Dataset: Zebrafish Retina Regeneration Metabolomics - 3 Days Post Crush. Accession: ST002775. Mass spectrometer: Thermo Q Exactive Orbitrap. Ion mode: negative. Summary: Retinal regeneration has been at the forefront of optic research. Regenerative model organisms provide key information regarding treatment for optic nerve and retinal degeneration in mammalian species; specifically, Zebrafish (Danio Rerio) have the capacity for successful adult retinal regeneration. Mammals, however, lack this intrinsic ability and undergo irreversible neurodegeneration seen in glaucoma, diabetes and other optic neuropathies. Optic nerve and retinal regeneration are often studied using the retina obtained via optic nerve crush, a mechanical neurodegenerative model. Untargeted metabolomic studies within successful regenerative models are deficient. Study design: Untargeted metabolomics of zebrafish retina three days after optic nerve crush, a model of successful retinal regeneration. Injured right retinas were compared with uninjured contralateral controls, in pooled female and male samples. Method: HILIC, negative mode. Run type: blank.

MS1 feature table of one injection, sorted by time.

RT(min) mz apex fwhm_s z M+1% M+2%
6.38 315.928 1.2e5 208 - - -
6.38 125.899 3.6e4 21 - - -
6.38 88.987 2.2e4 8 - - -
6.40 394.906 3.3e4 8 - - -
6.40 175.954 3.3e4 23 - - -
6.40 574.804 2.4e4 7 - - -
6.41 332.885 7.4e4 107 - - -
6.43 393.905 7.4e4 108 - - -
6.43 161.045 7.4e4 9 - - -
6.43 172.961 4.1e4 4 - - -
6.43 78.918 3.4e4 45 - - -
6.43 235.929 2.1e4 10 - - -
6.45 132.953 5.8e4 8 - - -
6.45 136.862 4.6e4 7 - - -
6.45 232.920 3.9e4 20 - - -
6.45 410.828 3.5e4 37 - - -
6.47 392.852 4.9e4 88 - - -
6.47 145.013 4.0e4 25 - - -
6.47 80.916 3.3e4 97 - - -
6.47 143.034 3.2e4 25 - - -
6.47 495.829 2.9e4 7 - - -
6.47 313.907 2.8e4 21 - - -
6.47 196.025 2.5e4 8 - - -
6.48 125.024 3.3e4 75 - - -
6.48 119.036 3.2e4 23 - - -
6.48 125.035 3.0e4 23 - - -
6.48 239.872 2.9e4 10 - - -
6.50 160.937 9.2e4 17 - - -
6.50 258.974 7.2e4 223 - - -
6.50 252.979 3.3e4 52 - - -
6.50 175.024 2.9e4 10 - - -
6.50 278.931 2.7e4 12 - - -
6.50 318.981 2.5e4 6 - - -
6.50 160.892 2.5e4 14 - - -
6.50 300.022 2.5e4 15 - - -
6.52 132.953 5.6e4 4 - - -
6.52 152.986 3.4e4 5 - - -
6.52 195.051 2.9e4 17 - - -
6.52 157.061 2.3e4 14 - - -
6.54 121.943 5.3e4 35 - - -
6.54 117.932 4.5e4 14 - - -
6.54 335.939 4.1e4 111 - - -
6.54 373.898 4.1e4 81 - - -
6.54 232.931 3.9e4 14 - - -
6.54 328.960 3.5e4 14 - - -
6.54 219.007 3.0e4 23 - - -
6.54 234.983 3.0e4 19 - - -
6.54 556.858 2.9e4 8 - - -
6.54 237.978 2.8e4 8 - - -
6.55 308.100 6.5e4 108 - - -
6.55 317.942 5.7e4 187 - - -
6.55 260.975 3.2e4 16 - - -
6.57 145.061 1.7e5 8 - - -
6.57 130.050 5.0e4 8 - - -
6.57 172.961 4.7e4 32 - - -
6.57 155.004 3.8e4 14 - - -
6.57 136.862 3.4e4 6 - - -
6.59 310.912 3.0e4 36 - - -
6.59 447.849 2.8e4 27 - - -
6.59 179.997 2.7e4 10 - - -
6.61 99.925 1.5e5 30 - - -
6.61 211.931 9.8e4 21 - - -
6.61 431.836 9.2e4 106 - - -
6.61 436.859 6.6e4 102 - - -
6.61 210.939 5.2e4 96 - - -
6.61 426.844 5.1e4 143 - - -
6.61 513.839 4.1e4 105 - - -
6.61 490.803 3.5e4 67 - - -
6.61 594.843 2.9e4 7 - - -
6.62 132.953 6.2e4 5 - - -
6.62 348.876 6.1e4 120 - - -
6.62 194.910 5.5e4 15 - - -
6.62 92.024 3.0e4 40 - - -
6.64 248.974 1.1e5 58 - - -
6.64 156.027 4.9e4 21 - - -
6.64 550.770 3.2e4 61 - - -
6.64 468.838 2.9e4 16 - - -
6.64 269.213 2.9e4 19 - - -
6.64 88.003 2.7e4 15 - - -
6.64 254.883 2.3e4 10 - - -
6.66 214.969 4.6e4 137 - - -
6.66 87.019 3.3e4 43 - - -
6.66 130.095 3.2e4 13 - - -
6.66 69.008 3.2e4 60 - - -
6.68 256.962 2.4e5 144 - - -
6.68 470.829 6.3e4 90 - - -
6.68 448.826 5.2e4 148 - - -
6.68 320.840 4.9e4 188 - - -
6.68 232.930 4.1e4 17 - - -
6.68 236.919 2.9e4 14 - - -
6.69 288.900 1.8e5 344 - - -
6.69 334.939 1.7e5 128 - - -
6.69 214.049 1.1e5 4 - - -
6.69 494.829 7.9e4 90 - - -
6.69 191.092 3.3e4 24 - - -
6.71 508.814 1.3e5 101 - - -
6.71 211.931 8.9e4 5 - - -
6.71 394.906 4.2e4 24 - - -
6.71 510.811 3.9e4 68 - - -
6.71 336.936 3.6e4 8 - - -
6.71 105.045 3.2e4 19 - - -
6.73 233.983 3.7e4 82 - - -
6.73 586.770 3.5e4 15 - - -
6.73 142.040 3.0e4 5 - - -
6.73 125.899 2.9e4 26 - - -
6.75 289.909 7.3e4 165 - - -
6.75 116.914 3.3e4 23 - - -
6.75 233.929 2.9e4 6 - - -
6.75 326.952 2.9e4 38 - - -
6.75 263.990 2.5e4 17 - - -
6.76 182.988 2.3e5 133 - - -
6.76 136.990 2.2e5 329 - - -
6.76 287.912 1.8e5 168 - - -
6.76 160.937 8.5e4 21 - - -
6.76 117.932 4.0e4 12 - - -
6.76 236.980 3.6e4 54 - - -
6.76 193.911 3.2e4 10 - - -
6.76 124.040 3.2e4 109 - - -
6.76 367.887 2.7e4 9 - - -
6.76 219.007 2.6e4 7 - - -
6.76 135.019 2.5e4 22 - - -
6.78 369.872 9.0e4 135 - - -
6.78 332.851 5.1e4 77 - - -
6.78 337.949 4.4e4 142 - - -
6.78 469.887 2.9e4 6 - - -
6.78 128.017 2.7e4 5 - - -
6.80 412.826 6.4e4 80 - - -
6.80 257.961 4.6e4 147 - - -
6.80 172.961 4.5e4 27 - - -
6.80 310.912 3.5e4 13 - - -
6.80 193.098 3.4e4 90 - - -
6.80 527.801 3.0e4 5 - - -
6.82 194.910 5.4e4 10 - - -
6.82 450.844 4.0e4 103 - - -
6.82 354.856 3.9e4 29 - - -
6.82 216.013 3.6e4 52 - - -
6.82 260.975 2.5e4 10 - - -
6.82 473.284 2.4e4 10 - - -
6.83 413.930 6.0e4 109 - - -
6.83 132.953 5.5e4 5 - - -
6.83 126.019 3.5e4 20 - - -
6.83 269.249 2.4e4 14 - - -
6.85 391.909 1.3e5 178 - - -
6.85 353.858 6.6e4 101 - - -
6.85 172.953 3.9e4 6 - - -
6.85 146.053 3.7e4 21 - - -
6.85 252.979 2.9e4 23 - - -
6.87 446.850 9.3e4 120 - - -
6.87 107.044 5.9e4 27 - - -
6.87 234.984 3.0e4 12 - - -
6.88 450.822 3.0e4 6 - - -
6.88 120.019 2.4e4 6 - - -
6.90 294.943 1.3e5 147 - - -
6.90 363.094 7.9e4 15 - - -
6.90 165.055 3.9e4 105 - - -
6.90 125.035 3.6e4 52 - - -
6.90 156.894 2.8e4 8 - - -
6.90 495.829 2.4e4 12 - - -
6.92 348.867 1.2e5 211 - - -
6.92 572.807 9.8e4 88 - - -
6.92 235.921 8.2e4 111 - - -
6.92 394.906 4.2e4 6 - - -
6.92 183.102 3.8e4 45 - - -
6.92 316.983 3.6e4 66 - - -
6.92 381.010 2.5e4 7 - - -
6.94 448.847 1.7e5 116 1 33 -
6.94 365.890 6.0e4 63 - - -
6.94 232.919 4.8e4 171 - - -
6.95 312.907 1.3e5 137 1 28 -
6.95 512.840 1.2e5 102 - - -
6.95 340.968 4.8e4 91 - - -
6.95 172.953 4.1e4 8 - - -
6.95 312.954 2.9e4 12 - - -
6.95 452.819 2.5e4 10 - - -
6.97 262.990 1.8e5 85 - - -
6.97 233.979 1.5e5 193 - - -
6.97 174.962 1.2e5 207 - - -
6.97 295.889 5.4e4 104 - - -
6.97 232.920 4.9e4 70 - - -
6.97 110.984 3.5e4 24 - - -
6.97 136.862 3.5e4 9 - - -
6.97 514.837 3.2e4 28 - - -
6.97 229.930 3.2e4 9 - - -
6.97 172.106 3.0e4 22 - - -
6.97 428.785 2.9e4 37 - - -
6.97 130.095 2.8e4 15 - - -
6.97 586.770 2.6e4 9 - - -
6.97 221.082 2.5e4 10 - - -
6.99 211.931 9.2e4 24 - - -
6.99 117.932 5.8e4 17 - - -
6.99 426.789 5.3e4 75 - - -
7.01 314.896 4.2e4 118 - - -
7.01 172.953 4.1e4 7 - - -
7.01 175.954 3.5e4 45 - - -
7.01 251.149 2.9e4 7 - - -
7.01 115.020 2.8e4 10 - - -
7.01 526.803 2.7e4 17 - - -
7.01 269.213 2.7e4 19 - - -
7.01 92.024 2.5e4 12 - - -
7.02 99.925 1.3e5 19 - - -
7.02 432.833 6.4e4 80 - - -
7.02 366.822 5.4e4 86 - - -
7.02 136.862 4.1e4 6 - - -
7.02 194.901 4.0e4 9 - - -
7.02 119.932 3.2e4 24 - - -
7.04 105.045 3.4e4 12 - - -
7.04 88.003 3.0e4 17 - - -
7.06 352.859 2.0e5 153 - - -
7.06 394.906 4.3e4 60 - - -
7.06 410.828 3.9e4 12 - - -
7.06 160.892 3.4e4 30 - - -
7.06 218.858 2.8e4 10 - - -
7.06 125.899 2.6e4 16 - - -
7.08 346.880 1.0e5 119 - - -
7.08 447.849 3.0e4 36 - - -
7.08 133.076 2.7e4 7 - - -
7.09 373.866 7.4e4 94 - - -
7.09 205.160 2.6e4 14 - - -
7.09 229.930 2.6e4 8 - - -
7.09 318.981 2.3e4 8 - - -
7.11 442.868 4.6e4 126 - - -
7.11 310.893 3.5e4 115 - - -
7.11 186.158 3.5e4 48 - - -
7.11 126.019 2.6e4 7 - - -
7.11 374.864 2.6e4 17 - - -
7.13 135.056 3.4e4 9 - - -
7.15 509.814 4.6e4 113 - - -
7.15 336.936 2.6e4 17 - - -
7.16 346.057 4.7e4 31 - - -
7.16 232.931 4.3e4 21 - - -
7.16 155.004 3.9e4 22 - - -
7.16 155.046 2.7e4 8 - - -
7.16 179.997 2.5e4 12 - - -
7.18 76.969 8.7e4 173 - - -
7.18 294.180 4.7e4 174 - - -
7.18 389.857 3.3e4 29 - - -
7.18 193.098 3.3e4 42 - - -
7.20 156.998 2.1e5 342 - - -
7.20 156.894 3.0e4 14 - - -
7.20 270.004 3.0e4 23 - - -
7.20 233.929 2.9e4 19 - - -
7.20 149.944 2.4e4 4 - - -
7.22 300.913 2.6e4 10 - - -
7.23 211.931 8.7e4 13 - - -
7.23 132.953 6.2e4 25 - - -
7.23 252.925 3.9e4 12 - - -
7.23 120.019 3.4e4 55 - - -
7.23 372.899 3.0e4 28 - - -
7.23 234.983 2.9e4 15 - - -
7.23 235.929 2.9e4 6 - - -
7.23 236.919 2.7e4 15 - - -
7.25 247.171 2.9e4 15 - - -
7.25 119.932 2.8e4 19 - - -
7.25 146.035 2.8e4 18 - - -
7.25 78.918 2.5e4 7 - - -
7.27 293.946 1.7e5 153 - - -
7.27 99.925 1.2e5 6 - - -
7.27 136.936 5.2e4 179 - - -
7.27 316.848 2.6e4 13 - - -
7.29 160.937 8.6e4 57 - - -
7.29 116.941 2.3e4 10 - - -
7.30 99.008 7.4e4 10 - - -
7.30 132.953 6.8e4 7 - - -
7.30 232.931 4.3e4 16 - - -
7.30 278.931 3.7e4 41 - - -
7.30 310.912 3.1e4 38 - - -
7.30 270.927 2.6e4 10 - - -
7.32 234.929 1.5e5 147 - - -
7.32 172.961 4.4e4 61 - - -
7.32 136.862 3.8e4 15 - - -
7.32 354.856 3.8e4 25 - - -
7.32 130.095 3.0e4 15 - - -
7.32 173.045 2.9e4 6 - - -
7.32 450.822 2.7e4 8 - - -
7.34 99.925 1.4e5 16 - - -
7.34 209.030 3.1e4 12 - - -
7.36 291.894 8.9e4 209 - - -
7.36 295.921 4.0e4 209 - - -
7.36 149.060 3.5e4 43 - - -
7.36 159.893 2.6e4 13 - - -
7.36 526.803 2.3e4 17 - - -
7.37 427.842 7.4e4 80 - - -
7.37 234.984 3.1e4 9 - - -
7.37 333.859 2.4e4 6 - - -
7.39 121.943 3.8e4 16 - - -
7.39 252.885 3.0e4 22 - - -
7.39 160.943 2.8e4 18 - - -
7.39 88.003 2.5e4 8 - - -
7.39 125.899 2.2e4 7 - - -
7.41 163.040 3.4e4 29 - - -
7.41 142.040 3.3e4 32 - - -
7.41 167.065 3.1e4 38 - - -
7.41 490.874 2.8e4 6 - - -
7.43 218.963 7.0e4 163 - - -
7.43 116.021 3.6e4 17 - - -
7.43 118.969 3.5e4 15 - - -
7.43 156.894 3.4e4 13 - - -
7.43 347.879 3.2e4 6 - - -
7.43 78.918 3.1e4 5 - - -
7.43 293.950 2.9e4 21 - - -
7.43 263.941 2.4e4 10 - - -
7.44 349.864 1.3e5 152 - - -
7.44 211.931 9.3e4 7 - - -
7.44 172.953 4.6e4 20 - - -
7.44 125.024 2.9e4 8 - - -
7.44 139.051 2.8e4 28 - - -
7.44 514.837 2.7e4 10 - - -
7.44 149.944 2.3e4 9 - - -
7.46 132.953 5.3e4 7 - - -
7.46 252.979 2.4e4 9 - - -
7.48 173.004 3.3e4 9 - - -
7.48 447.903 3.3e4 22 - - -
7.50 203.056 1.2e5 164 - - -
7.50 372.874 5.3e4 106 - - -
7.50 221.182 3.0e4 16 - - -
7.51 371.901 1.2e5 204 - - -
7.51 99.008 7.0e4 5 - - -
7.51 153.030 3.1e4 20 - - -
7.51 381.010 3.1e4 28 - - -
7.55 135.019 3.5e4 10 - - -
7.55 408.871 2.9e4 14 - - -
7.57 428.839 2.3e5 113 1 14 -
7.57 270.889 1.6e5 157 - - -
7.57 366.887 1.1e5 138 - - -
7.57 429.839 6.6e4 94 - - -
7.57 295.903 6.0e4 4 - - -
7.57 377.906 5.0e4 6 - - -
7.57 290.906 4.9e4 137 - - -
7.57 176.895 4.8e4 176 - - -
7.57 333.859 4.7e4 37 - - -
7.57 550.771 3.4e4 5 - - -
7.57 193.911 3.1e4 6 - - -
7.57 312.850 3.1e4 13 - - -
7.57 473.284 3.0e4 27 - - -
7.57 124.039 3.0e4 23 - - -
7.58 364.890 2.5e5 121 - - -
7.58 98.955 1.9e5 5 - - -
7.58 273.892 1.9e5 233 - - -
7.58 270.926 1.7e5 6 - - -
7.58 218.852 1.7e5 7 - - -
7.58 211.931 1.2e5 10 - - -
7.58 252.925 1.1e5 13 - - -
7.58 134.894 1.1e5 7 - - -
7.58 260.874 1.1e5 4 - - -
7.58 282.949 9.6e4 7 - - -
7.58 238.901 8.9e4 5 - - -
7.58 246.959 8.3e4 81 - - -
7.58 212.901 7.7e4 4 - - -
7.58 213.899 7.2e4 4 - - -
7.58 212.929 6.9e4 151 - - -
7.58 351.869 6.1e4 38 - - -
7.58 88.987 5.9e4 240 - - -
7.58 318.849 5.5e4 21 - - -
7.58 506.816 5.3e4 113 - - -
7.58 316.848 4.0e4 9 - - -
7.58 410.828 3.8e4 40 - - -
7.58 234.914 3.7e4 44 - - -
7.58 315.849 3.2e4 14 - - -
7.58 490.803 3.0e4 7 - - -
7.60 136.862 3.9e4 40 - - -
7.60 78.918 2.9e4 6 - - -
7.62 99.925 1.3e5 9 - - -
7.62 132.953 7.5e4 14 - - -
7.62 194.910 5.5e4 13 - - -
7.62 362.052 3.1e4 9 - - -
7.62 247.171 2.3e4 5 - - -
7.64 268.902 1.0e5 194 - - -
7.64 270.899 4.7e4 200 - - -
7.64 167.065 3.4e4 7 - - -
7.64 316.983 3.3e4 9 - - -
7.64 156.894 2.6e4 5 - - -
7.67 294.896 5.2e4 121 - - -
7.69 155.946 6.9e4 196 - - -
7.69 116.941 3.8e4 19 - - -
7.69 229.930 3.0e4 25 - - -
7.69 143.034 2.7e4 16 - - -
7.71 278.001 3.2e4 13 - - -
7.72 275.881 5.8e4 119 - - -
7.72 324.936 3.8e4 57 - - -
7.72 146.053 3.3e4 49 - - -
7.72 130.095 2.7e4 10 - - -
7.72 312.954 2.5e4 6 - - -
7.72 393.964 2.2e4 6 - - -
7.74 155.004 3.9e4 10 - - -
7.74 91.003 3.2e4 18 - - -
7.74 234.959 3.0e4 8 - - -
7.76 196.904 1.4e5 191 - - -
7.76 99.008 7.2e4 9 - - -
7.76 379.084 5.0e4 68 - - -
7.76 100.932 2.3e4 14 - - -
7.77 132.953 6.1e4 9 - - -
7.77 194.910 5.4e4 13 - - -
7.77 374.950 4.3e4 58 - - -
7.77 80.916 3.0e4 14 - - -
7.79 212.910 5.1e4 141 - - -
7.79 352.884 3.6e4 14 - - -
7.79 316.848 2.5e4 21 - - -
7.81 260.976 3.2e4 20 - - -
7.81 233.983 2.8e4 13 - - -
7.81 447.849 2.7e4 5 - - -
